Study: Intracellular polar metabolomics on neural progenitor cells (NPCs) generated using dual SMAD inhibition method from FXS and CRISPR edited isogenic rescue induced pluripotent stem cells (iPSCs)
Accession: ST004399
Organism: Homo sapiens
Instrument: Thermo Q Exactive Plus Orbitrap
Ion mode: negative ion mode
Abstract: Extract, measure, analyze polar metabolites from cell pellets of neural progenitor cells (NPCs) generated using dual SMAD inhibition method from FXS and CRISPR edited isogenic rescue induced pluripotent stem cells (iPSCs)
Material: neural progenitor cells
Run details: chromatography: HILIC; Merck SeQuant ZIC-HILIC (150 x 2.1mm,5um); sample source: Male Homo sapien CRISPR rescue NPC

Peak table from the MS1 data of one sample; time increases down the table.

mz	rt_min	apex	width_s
232.084	4.34	1.5e5	7
226.109	4.34	1.4e5	4
208.061	4.34	1.4e5	16
190.061	4.34	1.3e5	10
264.100	4.34	1.3e5	10
266.116	4.34	1.3e5	7
219.088	4.34	1.3e5	6
199.108	4.34	1.2e5	7
107.060	4.34	1.2e5	9
258.100	4.34	1.1e5	4
169.061	4.34	1.1e5	11
177.066	4.34	1.1e5	10
227.068	4.34	1.1e5	6
204.066	4.34	1.1e5	20
121.003	4.34	1.1e5	6
239.069	4.34	1.0e5	4
241.120	4.34	1.0e5	6
238.085	4.34	9.7e4	4
187.098	4.34	9.3e4	10
236.093	4.34	9.3e4	11
259.095	4.34	9.2e4	4
254.116	4.34	8.9e4	4
120.065	4.36	6.1e5	75
281.099	4.36	3.1e5	23
318.029	4.36	2.6e5	24
176.046	4.36	1.6e5	7
249.055	4.36	1.5e5	17
218.208	4.36	1.3e5	10
219.100	4.38	3.9e5	23
189.003	4.38	2.5e5	18
218.082	4.38	2.1e5	20
212.057	4.38	1.1e5	10
82.945	4.38	9.9e4	6
445.200	4.41	2.1e5	17
254.080	4.41	1.4e5	22
530.280	4.41	1.1e5	26
400.055	4.43	2.1e5	25
460.200	4.43	1.9e5	16
187.108	4.43	1.6e5	17
132.041	4.43	1.4e5	11
164.034	4.43	1.3e5	10
100.984	4.43	1.2e5	11
133.997	4.43	1.1e5	16
103.002	4.43	9.1e4	24
256.059	4.43	8.8e4	14
240.085	4.45	4.9e5	24
221.006	4.45	1.1e5	21
170.081	4.45	1.1e5	20
100.003	4.45	1.0e5	13
309.113	4.45	1.0e5	24
90.970	4.45	1.0e5	13
208.976	4.48	8.5e5	14
459.197	4.48	6.9e5	18
322.077	4.48	4.3e5	24
221.111	4.48	1.4e5	10
90.026	4.48	1.3e5	37
544.296	4.48	1.1e5	24
429.192	4.48	9.9e4	24
456.236	4.50	1.2e5	24
109.003	4.53	4.7e5	74
243.081	4.53	2.9e5	18
178.061	4.53	2.3e5	17
218.069	4.53	2.2e5	16
218.205	4.53	1.7e5	16
96.984	4.53	1.5e5	37
321.081	4.53	1.3e5	22
157.086	4.53	1.2e5	9
93.044	4.53	1.0e5	6
176.046	4.53	1.0e5	6
278.070	4.53	9.8e4	26
192.066	4.53	8.9e4	13
122.071	4.53	8.9e4	9
218.094	4.55	6.2e5	24
134.096	4.55	1.3e5	21
82.945	4.55	1.2e5	9
116.071	4.55	1.1e5	37
133.991	4.55	9.7e4	16
172.070	4.55	8.8e4	9
82.953	4.57	6.2e5	13
84.950	4.57	1.9e5	11
218.138	4.57	9.3e4	7
134.051	4.60	3.0e5	23
114.027	4.60	1.1e5	11
137.060	4.60	8.9e4	9
133.051	4.62	9.7e5	6
131.053	4.62	1.1e5	6
133.997	4.62	9.6e4	10
122.043	4.62	9.4e4	6
134.041	4.64	3.5e5	14
251.079	4.64	2.4e5	18
122.071	4.64	1.2e5	10
435.199	4.64	1.1e5	13
134.061	4.64	1.0e5	6
94.040	4.64	9.7e4	9
148.006	4.67	4.2e5	17
137.939	4.67	1.3e5	21
134.031	4.67	1.2e5	11
470.046	4.69	3.8e5	34
208.061	4.69	1.0e5	34
452.036	4.70	1.1e5	36
108.019	4.71	7.1e5	17
177.077	4.71	6.8e5	17
225.089	4.71	5.2e5	3
138.066	4.71	5.1e5	13
185.082	4.71	4.5e5	10
164.046	4.71	4.5e5	11
108.055	4.71	4.4e5	14
212.094	4.71	4.1e5	14
150.030	4.71	4.0e5	11
200.093	4.71	3.6e5	11
152.045	4.71	3.5e5	10
135.066	4.71	3.5e5	7
164.082	4.71	3.4e5	18
94.003	4.71	3.4e5	10
76.003	4.71	3.3e5	13
138.030	4.71	2.8e5	13
155.035	4.71	2.7e5	6
147.030	4.71	2.5e5	6
146.054	4.71	2.5e5	14
110.043	4.71	2.4e5	11
243.100	4.71	2.2e5	8
230.104	4.71	2.1e5	3
176.046	4.71	2.1e5	9
229.084	4.71	1.9e5	3
222.077	4.71	1.6e5	7
177.041	4.71	1.5e5	6
197.082	4.71	1.4e5	6
269.116	4.71	1.4e5	4
220.083	4.71	1.3e5	5
104.024	4.71	1.3e5	11
278.116	4.71	1.2e5	4
195.066	4.71	1.1e5	6
231.089	4.71	1.1e5	4
253.121	4.71	1.0e5	4
121.003	4.71	1.0e5	11
139.014	4.71	9.9e4	10
178.073	4.71	9.7e4	6
100.003	4.71	9.7e4	7
242.068	4.71	9.2e4	36
238.073	4.71	8.9e4	21
244.120	4.71	8.9e4	4
190.072	4.74	7.4e5	21
181.050	4.74	7.0e5	20
462.174	4.74	1.5e5	9
134.041	4.76	3.0e5	10
134.051	4.76	2.9e5	23
180.077	4.76	1.1e5	10
178.017	4.79	4.1e5	19
178.050	4.79	1.4e5	46
133.991	4.79	9.7e4	13
193.050	4.79	9.3e4	11
124.015	4.79	9.2e4	14
144.029	4.81	5.3e5	21
147.044	4.81	4.1e5	14
139.006	4.81	1.9e5	41
390.053	4.81	9.0e4	14
243.062	4.83	4.8e5	19
171.077	4.83	1.3e5	9
82.945	4.83	1.1e5	19
185.111	4.83	8.9e4	13
279.039	4.83	8.8e4	14
175.062	4.86	9.1e5	13
147.067	4.86	8.5e5	14
198.078	4.86	8.1e5	26
144.056	4.86	6.9e5	6
202.073	4.86	5.3e5	14
146.035	4.86	5.2e5	6
213.089	4.86	5.1e5	6
187.062	4.86	5.0e5	6
210.078	4.86	5.0e5	6
160.051	4.86	4.9e5	13
173.082	4.86	4.7e5	24
133.040	4.86	4.4e5	6
183.067	4.86	4.4e5	6
135.055	4.86	4.1e5	44
119.024	4.86	4.0e5	7
161.082	4.86	3.3e5	6
89.013	4.86	3.3e5	6
156.056	4.86	3.2e5	6
200.057	4.86	2.7e5	26
166.061	4.86	2.7e5	23
191.093	4.86	2.6e5	6
155.035	4.86	2.4e5	6
211.073	4.86	2.4e5	19
169.051	4.86	2.2e5	13
147.030	4.86	2.1e5	9
199.073	4.86	2.1e5	14
158.035	4.86	2.0e5	6
149.035	4.86	1.9e5	6
205.073	4.86	1.9e5	6
351.133	4.86	1.9e5	11
185.046	4.86	1.8e5	6
132.041	4.86	1.8e5	7
188.093	4.86	1.7e5	11
203.057	4.86	1.6e5	14
117.045	4.86	1.6e5	19
176.046	4.86	1.5e5	10
212.057	4.86	1.4e5	11
215.093	4.86	1.4e5	11
172.051	4.86	1.4e5	11
